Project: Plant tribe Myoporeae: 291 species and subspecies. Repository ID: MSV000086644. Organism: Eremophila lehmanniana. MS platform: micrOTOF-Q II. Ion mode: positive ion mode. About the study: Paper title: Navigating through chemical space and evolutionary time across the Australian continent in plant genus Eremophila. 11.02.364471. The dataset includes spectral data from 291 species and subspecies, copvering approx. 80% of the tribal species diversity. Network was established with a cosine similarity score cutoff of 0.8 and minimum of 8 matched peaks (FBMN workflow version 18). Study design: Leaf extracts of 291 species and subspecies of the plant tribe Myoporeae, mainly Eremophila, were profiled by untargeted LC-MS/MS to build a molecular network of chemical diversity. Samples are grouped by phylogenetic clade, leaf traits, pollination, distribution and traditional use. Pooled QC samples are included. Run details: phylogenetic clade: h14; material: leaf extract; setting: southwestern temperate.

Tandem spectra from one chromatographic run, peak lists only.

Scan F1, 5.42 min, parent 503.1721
m/z 85.0305   9% | 133.0627   8% | 137.0591   100% | 138.0633   8% | 161.0617   17% | 175.0755   27% | 187.0739   11% | 251.1019   9% | 263.0945   10% | 279.1010   25% | 291.0991   14% | 311.1301   41% | 312.1260   16% | 323.1273   10%.

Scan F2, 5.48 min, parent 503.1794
m/z 85.0283   6% | 137.0593   100% | 138.0643   6% | 161.0595   23% | 175.0740   26% | 187.0807   13% | 199.0735   8% | 279.1065   20% | 291.1016   11% | 292.1101   6% | 311.1316   35% | 312.1287   7% | 323.1280   20% | 324.1598   7%.

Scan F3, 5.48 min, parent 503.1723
m/z 85.0283   10% | 137.0605   100% | 138.0632   13% | 161.0572   19% | 175.0733   33% | 179.0683   8% | 187.0745   9% | 199.0742   10% | 251.1086   14% | 279.1007   23% | 280.1107   8% | 311.1243   69% | 312.1317   11% | 323.1248   20%.

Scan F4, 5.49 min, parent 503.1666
m/z 137.0593   100% | 138.0613   11% | 161.0586   33% | 175.0773   36% | 187.0810   9% | 199.0726   11% | 251.1075   14% | 279.0972   27% | 291.1086   7% | 295.1380   7% | 311.1266   35% | 312.1329   9% | 323.1280   13% | 324.1310   9%.

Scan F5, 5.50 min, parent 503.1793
m/z 85.0285   7% | 137.0598   100% | 138.0631   8% | 161.0594   21% | 175.0755   30% | 187.0714   9% | 199.0750   7% | 251.1098   7% | 252.1013   5% | 279.1010   28% | 291.1013   16% | 311.1273   62% | 312.1297   11% | 323.1252   23%.

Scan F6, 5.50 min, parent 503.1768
m/z 85.0331   7% | 137.0594   100% | 138.0638   12% | 161.0611   19% | 175.0739   29% | 187.0797   10% | 199.0755   11% | 251.1110   13% | 279.1020   28% | 280.1040   11% | 291.1016   9% | 311.1258   62% | 312.1301   18% | 323.1318   13%.

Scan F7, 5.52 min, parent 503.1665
m/z 85.0284   9% | 137.0603   100% | 138.0616   11% | 149.0590   9% | 161.0595   25% | 175.0769   40% | 187.0744   19% | 199.0731   8% | 251.1055   8% | 279.1018   19% | 280.1003   7% | 291.0973   14% | 311.1254   55% | 323.1257   17%.

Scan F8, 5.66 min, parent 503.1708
m/z 85.0277   8% | 137.0598   100% | 138.0624   9% | 161.0608   17% | 175.0752   34% | 187.0758   11% | 251.1072   8% | 279.0978   15% | 280.0961   7% | 291.1000   16% | 311.1272   67% | 312.1317   12% | 323.1268   20% | 324.1252   8%.

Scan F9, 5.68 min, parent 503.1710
m/z 85.0276   6% | 137.0597   100% | 138.0652   10% | 161.0583   24% | 175.0735   41% | 187.0750   8% | 199.0761   10% | 251.1047   8% | 279.1029   21% | 280.1055   7% | 291.1035   14% | 311.1274   61% | 312.1320   17% | 323.1282   18%.

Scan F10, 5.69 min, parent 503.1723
m/z 85.0281   7% | 137.0598   100% | 138.0641   6% | 161.0591   19% | 175.0750   30% | 187.0752   9% | 199.0735   8% | 251.1065   8% | 279.1028   25% | 291.1035   10% | 292.1071   5% | 311.1272   50% | 312.1326   13% | 323.1276   18%.

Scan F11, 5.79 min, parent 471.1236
m/z 71.0482   28% | 85.0275   42% | 129.0544   20% | 147.0676   5% | 163.0384   100% | 164.0412   10% | 325.0926   14%.

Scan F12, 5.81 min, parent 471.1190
m/z 71.0490   24% | 85.0275   43% | 129.0558   19% | 147.0653   9% | 163.0390   100% | 164.0411   10% | 325.0901   11% | 326.0917   6%.

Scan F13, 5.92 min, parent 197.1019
m/z 67.0545   17% | 79.0562   16% | 81.0715   26% | 91.0549   39% | 93.0686   31% | 95.0539   12% | 105.0700   78% | 107.0857   80% | 109.0977   15% | 133.1007   100% | 135.1140   21% | 151.1112   15% | 161.0962   29% | 179.1046   24%.

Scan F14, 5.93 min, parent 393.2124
m/z 135.1121   11% | 161.0963   5% | 179.1045   14% | 180.1159   7% | 197.1157   100% | 198.1240   15%.

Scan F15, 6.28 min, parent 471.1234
m/z 71.0487   10% | 85.0277   11% | 129.0547   5% | 163.0379   100% | 164.0415   15%.

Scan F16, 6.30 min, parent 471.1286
m/z 71.0480   7% | 85.0283   11% | 129.0537   7% | 163.0378   100% | 164.0413   12% | 291.0981   4%.

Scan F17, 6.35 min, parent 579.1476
m/z 71.0473   10% | 85.0311   6% | 193.8533   5% | 271.0579   100% | 272.0619   20% | 433.1136   36% | 434.1176   13% | 477.1445   4% | 482.5547   5%.

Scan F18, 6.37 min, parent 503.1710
m/z 85.0286   16% | 127.0356   11% | 137.0598   100% | 138.0611   13% | 161.0621   15% | 163.0761   11% | 175.0760   39% | 187.0710   19% | 199.0764   22% | 279.1003   16% | 291.1015   18% | 311.1275   49% | 323.1290   36% | 324.1359   13%.

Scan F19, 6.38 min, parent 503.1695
m/z 85.0278   25% | 127.0405   7% | 137.0597   100% | 138.0606   7% | 161.0601   8% | 163.0772   13% | 175.0744   49% | 176.0825   10% | 199.0761   15% | 251.1083   7% | 279.1049   20% | 291.1042   11% | 311.1253   32% | 323.1277   31%.

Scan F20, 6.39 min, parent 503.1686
m/z 85.0293   16% | 137.0592   100% | 138.0608   9% | 161.0601   17% | 163.0759   12% | 175.0748   61% | 187.0716   9% | 199.0747   17% | 279.1036   15% | 291.1037   17% | 292.1118   10% | 311.1280   42% | 312.1286   11% | 323.1283   35%.

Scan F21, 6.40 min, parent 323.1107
m/z 89.0401   6% | 131.0511   4% | 135.0462   9% | 137.0625   11% | 145.0282   8% | 147.0862   5% | 163.0403   100% | 164.0441   4% | 175.0750   14% | 201.0933   4% | 248.0882   5% | 291.1141   4%.

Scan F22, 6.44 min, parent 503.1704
m/z 85.0280   21% | 137.0599   100% | 145.0520   7% | 161.0600   14% | 163.0769   10% | 175.0751   44% | 187.0745   12% | 199.0764   11% | 279.1031   19% | 291.1009   16% | 292.1099   7% | 311.1277   36% | 312.1297   9% | 323.1290   26%.

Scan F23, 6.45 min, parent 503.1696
m/z 85.0281   18% | 137.0599   100% | 138.0623   8% | 161.0602   17% | 163.0743   12% | 175.0748   42% | 187.0741   9% | 199.0738   13% | 251.1039   8% | 279.1005   16% | 291.1010   15% | 311.1291   35% | 312.1305   11% | 323.1282   31%.

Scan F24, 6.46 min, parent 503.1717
m/z 85.0283   20% | 137.0594   100% | 138.0648   10% | 145.0520   9% | 161.0590   17% | 163.0779   11% | 175.0751   51% | 199.0763   13% | 251.1054   10% | 279.1018   22% | 291.1005   17% | 311.1293   38% | 312.1309   9% | 323.1289   29%.

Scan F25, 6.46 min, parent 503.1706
m/z 85.0284   21% | 97.0269   8% | 127.0403   9% | 137.0593   100% | 138.0647   7% | 161.0585   15% | 163.0739   14% | 175.0752   51% | 199.0749   12% | 279.1016   18% | 291.1017   15% | 311.1273   40% | 312.1293   9% | 323.1282   23%.

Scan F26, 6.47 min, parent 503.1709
m/z 85.0285   19% | 137.0596   100% | 138.0639   8% | 161.0590   14% | 163.0748   10% | 175.0754   52% | 187.0776   7% | 199.0772   10% | 251.1062   7% | 279.1019   18% | 291.1013   20% | 292.1063   9% | 311.1274   37% | 323.1266   28%.

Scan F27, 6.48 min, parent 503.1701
m/z 85.0278   24% | 137.0595   100% | 138.0629   8% | 161.0605   15% | 163.0737   13% | 175.0766   49% | 187.0763   7% | 199.0734   12% | 279.1024   19% | 291.1004   17% | 292.1078   7% | 311.1283   38% | 312.1266   12% | 323.1273   27%.

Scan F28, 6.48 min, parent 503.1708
m/z 85.0271   21% | 127.0398   7% | 137.0595   100% | 138.0633   9% | 161.0599   15% | 163.0755   10% | 175.0747   53% | 187.0753   7% | 199.0748   13% | 279.1007   18% | 291.1004   17% | 292.1074   8% | 311.1268   47% | 323.1272   29%.

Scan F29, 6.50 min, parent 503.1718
m/z 85.0276   17% | 127.0389   10% | 137.0593   100% | 138.0624   10% | 161.0591   15% | 163.0746   12% | 175.0747   56% | 199.0753   15% | 279.1025   17% | 291.1010   18% | 292.1072   9% | 311.1272   40% | 312.1324   9% | 323.1270   30%.

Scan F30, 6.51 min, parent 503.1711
m/z 85.0283   19% | 137.0599   100% | 138.0642   7% | 161.0600   15% | 163.0745   11% | 175.0754   49% | 187.0764   7% | 199.0770   9% | 279.1023   19% | 291.1020   18% | 311.1272   34% | 312.1271   9% | 323.1279   27% | 324.1300   8%.

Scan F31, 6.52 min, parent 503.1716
m/z 85.0281   20% | 127.0394   7% | 137.0595   100% | 138.0621   8% | 161.0600   19% | 163.0727   10% | 175.0749   52% | 187.0742   9% | 199.0752   13% | 279.1002   16% | 291.0992   17% | 311.1273   39% | 312.1305   9% | 323.1253   28%.

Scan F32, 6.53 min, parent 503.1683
m/z 85.0278   19% | 127.0388   7% | 137.0595   100% | 138.0615   11% | 161.0605   13% | 163.0766   10% | 175.0747   54% | 199.0782   8% | 279.1032   14% | 291.0972   17% | 292.1072   9% | 311.1275   41% | 312.1310   10% | 323.1288   31%.

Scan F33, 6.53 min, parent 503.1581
m/z 85.0277   17% | 137.0594   100% | 138.0658   7% | 161.0603   11% | 163.0776   9% | 175.0741   46% | 176.0784   9% | 199.0743   13% | 251.1072   6% | 279.0994   14% | 291.0988   15% | 292.1068   7% | 311.1265   39% | 323.1291   22%.

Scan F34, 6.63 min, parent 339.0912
m/z 69.0324   6% | 97.0274   7% | 117.0363   5% | 145.0244   19% | 149.0703   5% | 177.0540   100% | 178.0619   12%.

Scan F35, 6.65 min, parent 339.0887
m/z 85.0259   6% | 97.0295   8% | 109.0287   6% | 145.0288   24% | 146.0308   4% | 149.0578   4% | 149.0821   4% | 177.0549   100% | 178.0582   18% | 279.1489   4%.

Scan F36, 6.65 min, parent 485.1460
m/z 71.0490   10% | 73.0501   6% | 85.0291   22% | 129.0538   22% | 145.0389   6% | 147.0658   13% | 177.0547   100% | 178.0638   6% | 288.1044   5% | 339.1003   14%.

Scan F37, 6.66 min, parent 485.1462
m/z 71.0489   29% | 83.0461   5% | 85.0274   43% | 129.0568   16% | 145.0484   6% | 147.0608   7% | 177.0543   100% | 178.0534   9% | 179.0661   4% | 195.0615   5% | 217.0894   6% | 323.1157   6% | 339.1114   14%.

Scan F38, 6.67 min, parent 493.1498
m/z 85.0238   5% | 177.0552   100% | 178.0577   18% | 243.0956   7% | 257.1174   46% | 258.1217   11% | 295.1660   6% | 302.1865   5% | 313.1758   41% | 314.1862   14% | 339.1101   24% | 340.1089   7% | 379.1845   6%.

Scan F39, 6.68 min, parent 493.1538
m/z 85.0290   8% | 127.0437   7% | 145.0285   9% | 177.0537   100% | 178.0565   14% | 243.1060   7% | 257.1142   41% | 258.1268   7% | 275.1215   8% | 295.1644   6% | 313.1762   41% | 314.1805   15% | 339.1048   28% | 340.0997   6%.

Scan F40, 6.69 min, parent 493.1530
m/z 127.0402   7% | 145.0235   6% | 177.0539   100% | 178.0558   7% | 243.1010   14% | 244.1047   5% | 255.1399   5% | 257.1157   47% | 258.1255   5% | 295.1769   6% | 313.1836   51% | 314.1845   7% | 331.1882   5% | 339.1089   25%.

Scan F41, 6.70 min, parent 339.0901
m/z 97.0279   7% | 145.0282   28% | 146.0291   4% | 177.0551   100% | 178.0559   12%.

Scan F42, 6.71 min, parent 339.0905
m/z 97.0281   5% | 145.0297   33% | 177.0539   100% | 178.0586   12%.

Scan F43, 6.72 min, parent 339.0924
m/z 97.0301   5% | 117.0331   8% | 145.0291   26% | 177.0548   100% | 178.0578   11%.

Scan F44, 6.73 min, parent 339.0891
m/z 97.0275   6% | 117.0343   5% | 145.0277   30% | 177.0543   100% | 178.0585   10%.

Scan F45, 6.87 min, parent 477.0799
m/z 145.0419   6% | 163.0403   13% | 177.0495   6% | 177.1111   6% | 207.1057   6% | 301.0706   100% | 301.1957   5% | 302.0730   19% | 325.1349   5%.

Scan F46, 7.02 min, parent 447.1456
m/z 145.0280   12% | 177.0539   100% | 178.0565   11% | 271.0652   5% | 291.1124   6% | 390.2413   7%.

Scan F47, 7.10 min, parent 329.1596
m/z 71.0508   8% | 123.1331   7% | 125.0325   8% | 159.0841   8% | 184.0544   9% | 185.0591   11% | 195.1178   10% | 197.1162   10% | 207.0802   8% | 223.1065   8% | 311.1638   100% | 312.1694   24% | 312.2218   13% | 313.1797   11%.

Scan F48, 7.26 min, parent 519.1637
m/z 85.0286   17% | 137.0599   63% | 191.0711   23% | 307.0952   84% | 308.0949   16% | 309.1095   20% | 321.1114   63% | 322.1170   22% | 323.1235   23% | 327.1220   87% | 328.1219   20% | 339.1198   100% | 340.1291   22% | 357.1284   66%.

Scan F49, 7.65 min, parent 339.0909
m/z 69.0302   7% | 97.0330   9% | 145.0296   27% | 147.0862   5% | 177.0551   100% | 178.0582   17% | 207.0661   5%.

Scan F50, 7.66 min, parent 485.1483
m/z 71.0483   17% | 85.0277   24% | 129.0560   19% | 147.0628   7% | 177.0546   100% | 178.0578   11% | 178.1187   6% | 287.1087   5%.

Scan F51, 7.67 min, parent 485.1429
m/z 71.0495   26% | 85.0281   36% | 98.0257   7% | 129.0532   19% | 145.0259   8% | 146.0350   5% | 147.0673   10% | 177.0529   100% | 178.0590   13% | 219.1759   6% | 259.0918   7% | 287.0862   7% | 323.1098   5% | 339.1063   12%.

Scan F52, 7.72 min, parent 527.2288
m/z 205.0863   5% | 253.1273   8% | 253.1943   5% | 256.0993   4% | 283.1696   7% | 295.1919   6% | 311.1619   11% | 312.1766   5% | 329.1740   73% | 330.1836   10% | 331.2936   4% | 347.1857   100% | 348.1873   28% | 349.1898   5%.

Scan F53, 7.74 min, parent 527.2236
m/z 205.0875   9% | 233.1635   5% | 253.1212   18% | 277.1621   6% | 283.1617   5% | 311.1639   19% | 329.1749   58% | 330.1812   13% | 331.1817   4% | 347.1823   100% | 348.1948   27%.

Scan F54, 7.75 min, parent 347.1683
m/z 71.0480   19% | 109.0997   33% | 127.1104   24% | 161.0578   15% | 189.0577   100% | 190.0560   16% | 203.0722   21% | 207.0627   59% | 243.1028   16% | 283.1712   17% | 285.1906   15% | 311.1695   26% | 329.1764   83% | 330.1796   28%.

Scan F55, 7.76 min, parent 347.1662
m/z 71.0495   13% | 109.0997   24% | 127.1117   13% | 187.0372   16% | 189.0543   91% | 190.0560   12% | 203.0730   16% | 207.0667   50% | 231.0983   15% | 243.1037   12% | 255.1010   15% | 311.1649   39% | 329.1760   100% | 330.1792   19%.

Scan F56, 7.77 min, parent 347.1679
m/z 71.0481   17% | 109.1056   12% | 127.1114   34% | 187.0353   21% | 189.0546   96% | 190.0568   13% | 203.0671   21% | 207.0657   66% | 243.1014   23% | 255.1160   13% | 269.1702   11% | 311.1642   36% | 329.1749   100% | 330.1812   19%.

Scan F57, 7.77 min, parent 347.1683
m/z 71.0491   11% | 109.1018   20% | 127.1173   10% | 189.0523   81% | 203.0745   16% | 207.0660   44% | 215.1089   10% | 221.0842   12% | 243.0998   16% | 255.1077   14% | 285.1850   10% | 311.1633   49% | 329.1745   100% | 330.1730   18%.

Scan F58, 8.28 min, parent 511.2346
m/z 85.0297   10% | 127.0422   7% | 243.1017   52% | 244.1043   15% | 257.1123   8% | 259.1942   4% | 313.1783   100% | 314.1811   23% | 331.1905   10% | 349.2018   6% | 475.1905   4%.

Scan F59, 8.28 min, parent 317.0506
m/z 91.0548   5% | 187.0697   5% | 257.0638   5% | 274.0459   6% | 302.0388   100% | 303.0615   16%.

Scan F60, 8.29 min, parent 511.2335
m/z 85.0260   16% | 145.0486   12% | 199.1067   6% | 229.0892   7% | 231.1195   6% | 243.1010   51% | 244.1125   7% | 269.1866   11% | 313.1783   100% | 314.1829   36% | 315.1809   5% | 331.1915   12% | 349.1932   5%.
